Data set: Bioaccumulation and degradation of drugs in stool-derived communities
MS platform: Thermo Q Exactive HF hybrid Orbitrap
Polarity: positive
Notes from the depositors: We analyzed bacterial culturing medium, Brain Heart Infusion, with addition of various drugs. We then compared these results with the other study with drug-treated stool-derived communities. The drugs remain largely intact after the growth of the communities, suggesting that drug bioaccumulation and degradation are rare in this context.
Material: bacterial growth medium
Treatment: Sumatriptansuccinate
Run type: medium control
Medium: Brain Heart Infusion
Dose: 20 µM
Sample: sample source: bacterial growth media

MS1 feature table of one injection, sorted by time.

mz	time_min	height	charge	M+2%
313.2122	1.88	4.5e5	-	-
307.1443	1.88	4.0e5	-	-
220.1082	1.89	7.9e5	-	-
126.0551	1.89	7.7e5	-	-
354.1661	1.89	4.1e5	-	-
176.0918	1.89	1.3e6	-	-
293.1133	1.89	7.9e5	-	-
261.1235	1.89	7.7e5	-	-
219.1128	1.89	5.7e5	-	-
624.2463	1.89	4.9e5	-	-
328.1870	1.89	4.6e5	-	-
244.2021	1.89	3.6e5	-	-
505.2298	1.90	2.1e6	1	-
155.0815	1.90	1.1e6	-	-
182.0813	1.90	9.7e5	-	-
264.1133	1.90	9.6e5	-	-
378.2393	1.90	9.2e5	-	-
542.2824	1.90	8.9e5	1	-
305.1496	1.90	8.3e5	-	-
489.3077	1.90	7.9e5	1	-
310.2128	1.90	7.8e5	-	-
399.2240	1.90	7.4e5	-	-
326.1713	1.90	4.9e5	-	-
200.1031	1.90	4.1e5	-	-
651.3717	1.90	3.7e5	-	-
521.2242	1.90	3.5e5	-	-
325.1871	1.90	3.5e5	-	-
335.1715	1.90	3.4e5	-	-
503.2533	1.90	3.3e5	-	-
269.1861	1.91	3.5e6	1	-
271.1439	1.91	9.3e5	-	-
275.1028	1.91	9.3e5	-	-
329.0432	1.91	8.1e5	-	-
568.2981	1.91	7.8e5	1	-
398.2400	1.91	7.5e5	-	-
127.0868	1.91	7.3e5	-	-
586.3814	1.91	7.1e5	1	-
416.3233	1.91	7.0e5	-	-
382.1837	1.91	6.2e5	-	-
347.1967	1.91	5.7e5	-	-
590.2833	1.91	5.3e5	-	-
224.1282	1.91	4.7e5	-	-
343.1290	1.91	4.1e5	-	-
372.2246	1.91	3.9e5	-	-
320.1717	1.91	3.6e5	-	-
286.1553	1.91	3.5e5	-	-
324.0641	1.91	1.2e6	1	-
520.2406	1.91	6.7e5	-	-
372.2128	1.91	5.6e5	-	-
196.1446	1.91	5.6e5	-	-
324.1291	1.91	4.8e5	-	-
581.3658	1.91	4.0e5	-	-
225.1598	1.91	3.8e5	-	-
256.1334	1.91	3.6e5	-	-
180.1132	1.91	3.4e5	-	-
232.1544	1.92	2.3e6	1	-
120.0810	1.92	2.3e6	-	-
507.2818	1.92	2.1e6	1	-
134.0714	1.92	1.9e6	-	-
324.2031	1.92	1.8e6	1	-
169.2571	1.92	1.5e6	-	-
237.1598	1.92	1.4e6	1	-
479.2117	1.92	1.1e6	1	-
455.3230	1.92	9.6e5	1	-
287.1715	1.92	9.6e5	-	-
501.2715	1.92	8.5e5	-	-
68.1300	1.92	8.5e5	-	-
66.1159	1.92	7.8e5	-	-
266.1864	1.92	7.2e5	-	-
113.0712	1.92	6.4e5	-	-
110.0604	1.92	6.1e5	-	-
275.1391	1.92	5.9e5	-	-
140.1070	1.92	5.6e5	-	-
248.1395	1.92	5.4e5	-	-
370.0698	1.92	5.1e5	-	-
312.1297	1.92	5.1e5	-	-
230.1156	1.92	4.3e5	-	-
431.2654	1.92	4.3e5	-	-
239.1501	1.92	4.2e5	-	-
251.1008	1.92	4.1e5	-	-
84.0452	1.92	4.0e5	-	-
337.2238	1.92	3.8e5	-	-
449.2007	1.92	3.6e5	-	-
388.1870	1.92	3.5e5	-	-
153.0408	1.93	2.2e6	-	-
206.0847	1.93	1.5e6	1	-
128.1072	1.93	1.5e6	-	-
165.1023	1.93	1.1e6	-	-
270.1449	1.93	9.6e5	-	-
203.0485	1.93	7.3e5	-	-
511.1491	1.93	6.7e5	-	-
211.1078	1.93	6.0e5	-	-
274.1761	1.93	5.9e5	-	-
133.0722	1.93	5.9e5	-	-
188.1394	1.93	5.1e5	-	-
91.0546	1.93	3.8e5	-	-
265.1182	1.93	3.8e5	-	-
84.1263	1.93	3.8e5	-	-
302.1712	1.93	3.5e5	-	-
365.1822	1.93	3.6e6	1	-
427.2190	1.93	1.7e6	1	-
479.2616	1.93	1.1e6	1	-
366.2023	1.93	7.2e5	-	-
406.1972	1.93	4.4e5	-	-
206.1026	1.93	3.8e5	-	-
103.0545	1.93	3.7e5	-	-
554.2132	1.93	3.7e5	-	-
138.0914	1.94	4.5e6	1	-
222.1714	1.94	3.7e6	1	-
203.1027	1.94	3.0e6	1	-
205.0642	1.94	1.8e6	-	-
544.2406	1.94	1.8e6	1	-
264.1344	1.94	1.5e6	-	-
72.0813	1.94	1.5e6	-	-
295.1290	1.94	9.7e5	1	-
231.1339	1.94	9.5e5	-	-
114.0552	1.94	8.2e5	-	-
115.0868	1.94	6.6e5	-	-
146.1289	1.94	5.6e5	-	-
141.0659	1.94	5.3e5	-	-
144.1020	1.94	5.2e5	-	-
80.0250	1.94	4.5e5	-	-
573.3037	1.94	4.4e5	-	-
339.1667	1.94	4.2e5	-	-
192.1131	1.94	4.2e5	-	-
641.3294	1.94	3.7e5	1	-
322.1872	1.94	3.7e5	-	-
216.1231	1.94	3.6e5	-	-
701.3872	1.94	3.6e5	1	-
330.1814	1.94	3.4e5	-	-
473.2764	1.95	3.3e6	1	-
392.2546	1.95	1.2e6	1	-
604.3345	1.95	7.4e5	1	-
228.1343	1.95	4.8e5	-	-
193.0973	1.95	4.4e5	-	-
275.1601	1.95	4.3e5	-	-
374.1826	1.95	4.0e5	-	-
259.1443	1.95	3.9e5	-	-
338.1824	1.95	3.7e5	-	-
125.0711	1.96	3.8e6	1	-
303.1704	1.96	2.2e6	1	-
262.0977	1.96	1.9e6	1	-
221.1033	1.96	1.5e6	-	-
242.1864	1.96	1.3e6	-	-
151.0867	1.96	1.0e6	-	-
245.1285	1.96	5.8e5	-	-
443.3230	1.96	4.8e5	-	-
572.3656	1.96	4.5e5	-	-
428.2504	1.96	4.4e5	-	-
574.2870	1.96	4.3e5	-	-
172.1081	1.96	2.4e6	-	-
60.0643	1.96	2.1e6	-	-
239.1754	1.96	2.1e6	-	-
552.3757	1.96	1.1e6	1	-
475.2928	1.96	1.1e6	1	-
318.2177	1.96	7.3e5	-	-
60.0580	1.96	6.5e5	-	-
160.1333	1.96	6.2e5	-	-
230.1864	1.96	5.8e5	-	-
150.0663	1.96	4.8e5	-	-
225.0847	1.96	3.6e5	-	-
402.3076	1.97	2.2e6	1	-
175.0867	1.97	2.0e6	-	-
313.1548	1.97	1.6e6	1	-
211.1191	1.97	1.6e6	-	-
283.1290	1.97	7.8e5	-	-
184.0968	1.97	6.5e5	-	-
259.1037	1.97	6.4e5	-	-
84.0560	1.97	5.8e5	-	-
246.1336	1.97	5.8e5	-	-
208.1558	1.97	5.4e5	-	-
390.1759	1.97	5.1e5	-	-
512.2872	1.97	4.7e5	-	-
218.0924	1.97	3.6e5	-	-
254.2229	1.97	3.3e5	-	-
345.2581	1.98	2.1e6	1	-
215.0485	1.98	1.0e6	-	-
298.1147	1.98	9.4e5	-	-
221.0921	1.98	9.3e5	-	-
147.0553	1.98	9.2e5	-	-
138.1027	1.98	8.3e5	-	-
117.1025	1.98	8.2e5	-	-
177.1387	1.98	6.5e5	-	-
75.0688	1.98	4.6e5	-	-
280.9956	1.98	4.1e5	-	-
349.1762	1.98	3.5e5	-	-
200.0918	1.98	2.0e6	-	-
109.0763	1.98	1.6e6	-	-
554.3300	1.98	9.0e5	1	-
285.1347	1.99	4.3e6	1	-
169.0972	1.99	3.4e6	-	-
303.1342	1.99	9.6e5	-	-
473.3450	1.99	8.4e5	-	-
839.5226	1.99	4.2e5	-	-
231.1449	1.99	4.1e5	-	-
376.2099	1.99	4.0e5	-	-
148.1081	1.99	3.6e5	-	-
130.5143	1.99	3.4e5	-	-
746.4198	2.00	4.6e6	1	10
252.1474	2.00	3.1e6	-	-
62.7869	2.00	2.8e6	-	-
131.0948	2.00	2.6e6	-	-
264.1708	2.00	2.5e6	1	-
62.7879	2.00	2.2e6	-	-
594.3977	2.00	2.0e6	1	-
441.3074	2.00	1.9e6	1	-
186.0873	2.00	1.6e6	-	-
299.1966	2.00	1.3e6	1	-
100.0509	2.00	1.3e6	-	-
625.3669	2.00	1.2e6	-	-
351.0750	2.00	1.0e6	-	-
110.0715	2.00	8.3e5	-	-
273.1324	2.00	6.2e5	-	-
89.0601	2.00	5.3e5	-	-
137.1414	2.00	5.0e5	-	-
213.1598	2.00	4.5e5	-	-
215.1025	2.00	4.2e5	-	-
184.1445	2.00	3.9e5	-	-
223.1554	2.00	3.5e5	-	-
63.0378	2.00	3.4e5	-	-
291.1163	2.00	3.4e5	-	-
255.1163	2.00	3.4e5	-	-
370.2087	2.00	2.1e6	1	-
169.0609	2.00	1.6e6	-	-
210.1125	2.00	1.3e6	-	-
518.2589	2.00	1.3e6	1	-
333.1809	2.00	1.0e6	-	-
273.1599	2.00	9.8e5	-	-
99.0556	2.00	9.7e5	-	-
626.3681	2.00	8.4e5	-	-
252.1697	2.00	8.3e5	-	-
241.1545	2.00	7.3e5	-	-
219.1239	2.00	5.4e5	-	-
534.2327	2.00	5.3e5	-	-
198.1603	2.00	5.1e5	-	-
541.3353	2.00	4.9e5	-	-
282.1336	2.00	4.7e5	-	-
358.1872	2.00	4.4e5	-	-
550.1960	2.00	4.3e5	1	-
124.0672	2.00	3.9e5	-	-
390.2235	2.00	3.7e5	-	-
300.1447	2.00	3.7e5	-	-
200.1030	2.01	3.1e6	1	-
196.0969	2.01	1.4e6	-	-
671.4130	2.01	7.8e5	1	-
588.4335	2.01	6.1e5	-	-
116.1072	2.01	5.8e5	-	-
81.0452	2.01	5.7e5	-	-
221.1285	2.01	5.4e5	-	-
271.1440	2.01	5.3e5	-	-
199.1191	2.01	3.5e5	-	-
470.2614	2.01	3.4e5	-	-
237.1234	2.02	4.7e6	1	-
139.0866	2.02	4.1e6	1	-
740.4555	2.02	3.1e6	1	-
247.1190	2.02	1.8e6	-	-
362.1935	2.02	1.5e6	1	-
627.3172	2.02	1.1e6	1	-
217.1296	2.02	6.5e5	-	-
572.3447	2.02	5.5e5	-	-
285.1242	2.02	4.6e5	-	-
283.1653	2.02	3.8e5	-	-
419.2150	2.03	2.6e6	1	-
239.1391	2.03	1.3e6	-	-
561.3133	2.03	7.1e5	-	-
328.1328	2.03	7.1e5	-	-
310.1875	2.03	6.6e5	-	-
267.1688	2.03	5.8e5	-	-
429.3074	2.03	5.3e5	-	-
152.0707	2.03	5.1e5	-	-
453.2821	2.03	4.1e5	-	-
199.0714	2.03	3.7e5	-	-
199.1806	2.03	3.7e5	-	-
329.2547	2.03	3.6e5	-	-
489.3650	2.03	4.6e6	1	-
223.0938	2.03	4.2e6	-	-
303.2392	2.03	3.1e6	1	-
61.2958	2.03	1.8e6	-	-
163.1231	2.03	1.4e6	-	-
61.2969	2.03	1.3e6	-	-
328.1656	2.03	1.3e6	1	-
246.1833	2.03	1.2e6	-	-
374.1712	2.03	1.1e6	1	-
287.1424	2.03	9.5e5	-	-
127.0867	2.03	9.2e5	-	-
345.1109	2.03	8.8e5	-	-
120.0657	2.03	6.8e5	-	-
366.2251	2.03	6.3e5	-	-
491.2864	2.03	5.7e5	-	-
137.0711	2.03	5.1e5	-	-
207.1128	2.03	4.9e5	-	-
113.0478	2.03	4.4e5	-	-
241.1006	2.03	4.1e5	-	-
434.2765	2.03	4.0e5	-	-
199.1078	2.03	4.0e5	-	-
170.1018	2.03	3.6e5	-	-
216.0980	2.04	2.0e6	-	-
452.2506	2.04	1.8e6	1	-
318.1379	2.04	1.3e6	-	-
540.3760	2.04	8.6e5	1	-
327.2391	2.04	8.2e5	-	-
531.3290	2.04	7.5e5	1	-
644.4136	2.04	7.3e5	1	-
692.3981	2.04	6.2e5	-	-
319.1848	2.04	5.5e5	-	-
240.1020	2.04	4.8e5	-	-
322.7104	2.04	4.2e5	2	-
417.2498	2.04	3.8e5	-	-
165.1135	2.04	3.7e5	-	-
92.0373	2.04	3.6e5	-	-
228.1707	2.05	1.4e6	-	-
445.2447	2.05	1.1e6	-	-
348.1555	2.05	7.3e5	-	-
332.2080	2.05	7.0e5	-	-
166.1339	2.05	6.5e5	-	-
233.0591	2.05	6.2e5	-	-
385.2084	2.05	5.0e5	-	-
244.0968	2.05	4.8e5	-	-
228.1230	2.05	4.6e5	-	-
259.1290	2.05	4.6e5	-	-
378.2390	2.05	3.4e6	1	-
496.3234	2.05	8.6e5	1	-
401.2760	2.05	8.4e5	1	-
126.0771	2.05	5.4e5	-	-
225.1598	2.05	4.1e5	-	-
329.0053	2.05	3.6e5	-	-
232.1182	2.06	1.4e6	-	-
249.0905	2.06	1.4e6	-	-
213.1234	2.06	1.2e6	-	-
303.1340	2.06	9.4e5	-	-
101.0713	2.06	6.6e5	-	-
392.1817	2.06	6.5e5	-	-
228.0980	2.06	5.4e5	-	-
523.3604	2.06	5.1e5	-	-
186.1125	2.06	3.5e5	-	-
268.1292	2.07	2.0e6	1	-
131.1180	2.07	2.0e6	-	-
498.3288	2.07	1.5e6	1	-
158.0813	2.07	5.9e5	-	-
445.7463	2.07	4.8e5	-	-
684.3717	2.07	4.8e5	-	-
678.4185	2.07	4.8e5	1	-
128.0707	2.07	4.7e5	-	-
324.1456	2.07	4.7e5	-	-
243.0800	2.07	4.7e5	-	-
435.2606	2.07	4.4e5	-	-
301.2486	2.07	4.3e5	-	-
635.3287	2.07	3.7e5	-	-
316.1869	2.07	3.5e5	-	-
194.0925	2.07	4.3e6	1	-
140.0706	2.07	3.0e6	1	-
211.1441	2.07	2.4e6	-	-
174.1238	2.07	1.4e6	-	-
151.0866	2.07	1.1e6	-	-
154.1088	2.07	6.3e5	-	-
273.1444	2.07	6.2e5	-	-
174.1125	2.07	5.4e5	-	-
157.0972	2.07	4.4e5	-	-
240.1231	2.07	4.0e5	-	-
171.1128	2.08	3.2e6	-	-
113.0712	2.08	1.9e6	-	-
210.1125	2.08	1.6e6	-	-
239.0849	2.08	1.4e6	-	-
155.1179	2.08	1.3e6	-	-
282.1925	2.08	1.2e6	-	-
238.1187	2.08	9.2e5	-	-
359.2077	2.08	8.8e5	-	-
532.3132	2.08	8.6e5	-	-
106.0865	2.08	8.4e5	-	-
414.2234	2.08	8.0e5	-	-
172.1080	2.08	5.5e5	-	-
408.2489	2.08	4.9e5	-	-
126.0915	2.08	4.8e5	-	-
314.0917	2.09	3.9e6	1	-
273.1268	2.09	2.8e6	1	-
377.1456	2.09	2.3e6	1	-
319.1654	2.09	1.4e6	1	-
172.0968	2.09	1.3e6	-	-
270.2176	2.09	1.0e6	-	-
415.2915	2.09	8.4e5	1	-
143.1179	2.09	7.8e5	-	-
285.1553	2.09	7.7e5	-	-
708.4295	2.09	5.7e5	1	-
539.2532	2.09	5.2e5	-	-
150.0662	2.09	4.1e5	-	-
288.1012	2.09	3.9e5	-	-
742.4496	2.09	3.6e5	-	-
388.2920	2.09	1.4e6	1	-
176.1281	2.09	1.2e6	-	-
199.1441	2.09	1.1e6	-	-
337.2235	2.09	9.6e5	-	-
90.0917	2.09	6.4e5	-	-
643.3825	2.09	6.1e5	-	-
355.1866	2.09	5.6e5	-	-
304.2020	2.09	4.9e5	-	-
317.1523	2.09	3.6e5	-	-
485.3449	2.10	3.7e6	1	-
60.0643	2.10	1.6e6	-	-
215.1390	2.10	1.5e6	-	-
159.1128	2.10	1.2e6	-	-
